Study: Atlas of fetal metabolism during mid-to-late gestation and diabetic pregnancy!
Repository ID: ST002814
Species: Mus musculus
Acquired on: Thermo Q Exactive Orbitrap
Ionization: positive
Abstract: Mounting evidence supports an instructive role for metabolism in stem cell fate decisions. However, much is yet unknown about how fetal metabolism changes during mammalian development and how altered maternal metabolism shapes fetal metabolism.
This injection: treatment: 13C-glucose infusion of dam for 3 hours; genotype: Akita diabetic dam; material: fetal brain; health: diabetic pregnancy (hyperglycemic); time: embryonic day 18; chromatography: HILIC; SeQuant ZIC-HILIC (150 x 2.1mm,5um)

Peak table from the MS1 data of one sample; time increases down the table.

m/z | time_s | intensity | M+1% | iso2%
234.1706 | 59 | 5.8e3 | - | -
262.1229 | 59 | 5.4e3 | - | -
104.0741 | 59 | 5.0e3 | - | -
290.0335 | 59 | 4.9e3 | - | -
167.1467 | 59 | 4.7e3 | - | -
213.0640 | 59 | 4.6e3 | - | -
185.1281 | 59 | 4.3e3 | - | -
234.0380 | 59 | 4.3e3 | - | -
212.0744 | 62 | 1.2e4 | - | -
268.1029 | 62 | 5.2e3 | - | -
254.1492 | 62 | 4.9e3 | - | -
257.0988 | 62 | 4.9e3 | - | -
211.1436 | 62 | 4.7e3 | - | -
161.1169 | 62 | 4.4e3 | - | -
359.1208 | 62 | 4.1e3 | - | -
170.0808 | 62 | 3.6e3 | - | -
118.1004 | 66 | 5.8e3 | - | -
241.1440 | 66 | 4.3e3 | - | -
215.1383 | 66 | 4.1e3 | - | -
97.9915 | 66 | 4.1e3 | - | -
212.1294 | 69 | 6.1e4 | - | -
104.0824 | 69 | 8.0e3 | - | -
315.1572 | 72 | 1.0e5 | 12 | -
212.0582 | 72 | 3.9e4 | - | -
212.1350 | 72 | 1.6e4 | - | -
196.0163 | 72 | 1.4e4 | - | -
212.0138 | 76 | 6.4e4 | - | -
212.0617 | 79 | 7.0e4 | - | -
126.0791 | 85 | 1.7e5 | - | -
526.4297 | 88 | 1.9e5 | - | -
79.0217 | 88 | 1.9e5 | - | -
86.9510 | 88 | 1.8e5 | - | -
89.6179 | 88 | 1.1e5 | - | -
81.1700 | 91 | 2.0e5 | - | -
726.5043 | 91 | 1.9e5 | - | -
84.6200 | 91 | 1.7e5 | - | -
738.5745 | 91 | 1.7e5 | - | -
85.5071 | 91 | 1.6e5 | - | -
740.5201 | 91 | 1.5e5 | - | -
496.4189 | 91 | 1.4e5 | - | -
78.2794 | 91 | 1.4e5 | - | -
351.2420 | 91 | 1.2e5 | - | -
344.2607 | 91 | 1.2e5 | - | -
83.0842 | 91 | 8.7e4 | - | -
568.5822 | 94 | 2.1e5 | - | -
364.3410 | 94 | 1.8e5 | - | -
564.7031 | 94 | 1.7e5 | - | -
570.4560 | 94 | 1.7e5 | - | -
729.5879 | 94 | 1.7e5 | - | -
299.2576 | 94 | 1.6e5 | - | -
78.5034 | 94 | 1.3e5 | - | -
196.1691 | 94 | 1.3e5 | - | -
280.1997 | 94 | 1.2e5 | - | -
224.2003 | 94 | 1.2e5 | - | -
81.6179 | 94 | 1.1e5 | - | -
84.3960 | 94 | 9.6e4 | - | -
718.5369 | 97 | 2.0e5 | - | -
212.2003 | 97 | 2.0e5 | - | -
70.0651 | 97 | 2.0e5 | - | -
261.2207 | 97 | 1.8e5 | - | -
356.2784 | 97 | 1.8e5 | - | -
380.3357 | 97 | 1.7e5 | - | -
391.2832 | 97 | 1.7e5 | - | -
226.2159 | 97 | 1.7e5 | - | -
311.3047 | 97 | 1.7e5 | - | -
718.5705 | 97 | 1.6e5 | - | -
390.3198 | 97 | 1.5e5 | - | -
746.6030 | 97 | 1.5e5 | - | -
676.4894 | 97 | 1.4e5 | - | -
149.0229 | 97 | 1.4e5 | - | -
296.2941 | 97 | 1.3e5 | - | -
70.8198 | 97 | 1.1e5 | - | -
135.0801 | 97 | 1.1e5 | - | -
149.1322 | 97 | 1.0e5 | - | -
341.3153 | 100 | 1.9e5 | - | -
246.2294 | 100 | 1.7e5 | - | -
424.3621 | 100 | 1.6e5 | - | -
561.8873 | 100 | 1.5e5 | - | -
299.4413 | 100 | 1.5e5 | - | -
208.1902 | 100 | 1.4e5 | - | -
210.1847 | 100 | 1.3e5 | - | -
270.2784 | 100 | 1.3e5 | - | -
333.3103 | 100 | 1.1e5 | - | -
72.0430 | 100 | 8.8e4 | - | -
81.0694 | 100 | 8.4e4 | - | -
403.1742 | 103 | 2.2e5 | - | -
480.3075 | 103 | 2.1e5 | - | -
483.4878 | 103 | 1.9e5 | - | -
338.2660 | 103 | 1.9e5 | - | -
228.1952 | 103 | 1.7e5 | - | -
420.2004 | 103 | 1.6e5 | - | -
158.1535 | 103 | 1.6e5 | - | -
107.0704 | 103 | 1.6e5 | - | -
214.1798 | 103 | 1.5e5 | - | -
228.1589 | 103 | 1.5e5 | - | -
345.2737 | 103 | 1.4e5 | - | -
330.3356 | 103 | 1.2e5 | - | -
328.3397 | 103 | 1.1e5 | - | -
118.0651 | 103 | 1.0e5 | - | -
256.2184 | 103 | 9.6e4 | - | -
